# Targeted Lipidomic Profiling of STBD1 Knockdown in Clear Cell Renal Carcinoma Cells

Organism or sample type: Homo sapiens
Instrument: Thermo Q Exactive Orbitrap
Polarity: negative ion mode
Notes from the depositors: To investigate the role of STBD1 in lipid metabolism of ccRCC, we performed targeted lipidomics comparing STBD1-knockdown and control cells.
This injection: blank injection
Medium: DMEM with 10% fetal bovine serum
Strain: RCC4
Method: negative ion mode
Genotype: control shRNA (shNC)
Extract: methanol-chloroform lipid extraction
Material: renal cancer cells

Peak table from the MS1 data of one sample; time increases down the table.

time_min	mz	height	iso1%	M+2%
9.88	222.158	1.9e4	-	-
9.91	1329.802	1.4e5	88	-
9.91	903.597	1.3e5	39	-
9.91	1014.489	1.1e5	58	-
9.91	936.473	8.0e4	61	47
9.91	1004.461	4.7e4	-	-
9.91	894.491	3.8e4	-	-
9.91	243.196	2.6e4	-	-
9.91	1072.448	2.3e4	-	-
9.91	241.108	1.8e4	-	-
9.93	1082.476	5.7e4	69	-
9.93	727.548	5.0e4	-	-
9.93	255.197	2.9e4	-	-
9.93	225.149	2.4e4	-	-
9.93	251.093	2.0e4	-	-
9.96	623.537	1.3e5	52	-
9.96	673.414	8.1e4	-	-
9.96	683.443	7.9e4	-	-
9.96	830.555	7.0e4	39	-
9.96	628.552	6.5e4	-	-
9.96	248.985	2.9e4	-	-
9.96	473.306	2.7e4	-	-
9.96	889.553	2.7e4	-	-
9.96	796.545	2.5e4	-	-
9.96	1009.542	2.4e4	-	-
9.96	609.526	2.2e4	-	-
9.96	371.901	2.0e4	-	-
9.99	829.763	1.3e5	56	-
9.99	819.735	1.0e5	-	-
9.99	943.740	9.7e4	68	-
9.99	610.523	5.3e4	-	-
9.99	846.753	4.3e4	-	-
9.99	238.891	4.0e4	-	-
9.99	688.527	3.8e4	-	-
9.99	446.906	3.5e4	-	-
9.99	898.540	3.2e4	-	-
10.02	792.580	1.2e5	43	-
10.02	907.626	2.2e4	-	-
10.02	582.881	2.0e4	-	-
10.02	439.889	1.9e4	-	-
10.02	219.087	1.6e4	-	-
10.04	832.505	1.1e5	59	-
10.04	924.596	9.4e4	58	-
10.04	1046.493	7.4e4	74	-
10.04	900.491	6.7e4	62	-
10.04	738.545	5.9e4	54	-
10.04	968.479	5.3e4	-	-
10.04	803.564	4.7e4	-	-
10.04	972.487	4.5e4	59	-
10.04	859.522	4.0e4	-	-
10.04	812.655	3.7e4	-	-
10.04	828.577	3.5e4	-	-
10.04	1115.484	3.2e4	-	-
10.04	932.600	2.6e4	-	-
10.04	1040.475	2.6e4	-	-
10.04	265.851	2.1e4	-	-
10.04	253.144	1.9e4	-	-
10.04	771.569	1.4e4	-	-
10.07	856.569	1.3e5	39	-
10.07	954.566	9.5e4	48	-
10.07	992.583	4.4e4	59	-
10.07	793.521	3.8e4	-	-
10.07	800.559	3.4e4	-	-
10.07	701.514	2.9e4	-	-
10.07	255.822	2.8e4	-	-
10.07	1090.541	2.6e4	-	-
10.07	944.536	2.0e4	-	-
10.07	247.983	1.8e4	-	-
10.07	255.124	1.5e4	-	-
10.10	882.623	1.1e5	44	-
10.10	838.597	6.7e4	43	-
10.10	924.555	6.3e4	51	-
10.10	808.563	3.9e4	71	-
10.10	860.503	3.0e4	-	-
10.10	387.239	2.6e4	-	-
10.13	842.595	1.1e5	-	-
10.13	912.595	1.1e5	49	-
10.13	1022.554	4.6e4	51	-
10.13	1036.529	3.7e4	-	-
10.13	876.551	3.6e4	-	-
10.13	981.583	2.2e4	-	-
10.13	1365.974	2.0e4	-	-
10.13	960.515	2.0e4	-	-
10.15	867.632	7.8e4	-	-
10.15	933.571	3.9e4	-	-
10.15	892.643	3.0e4	62	-
10.15	882.585	2.9e4	70	-
10.15	514.893	2.8e4	-	-
10.15	1535.901	2.7e4	-	-
10.15	374.907	2.7e4	-	-
10.15	238.932	2.5e4	-	-
10.15	510.882	2.2e4	-	-
10.15	1048.570	2.1e4	-	-
10.18	900.555	1.3e5	55	27
10.18	1440.895	1.1e5	78	-
10.18	959.584	1.0e5	61	-
10.18	754.552	5.8e4	-	-
10.18	822.538	5.3e4	43	-
10.18	850.642	5.1e4	69	-
10.18	1027.572	4.3e4	-	-
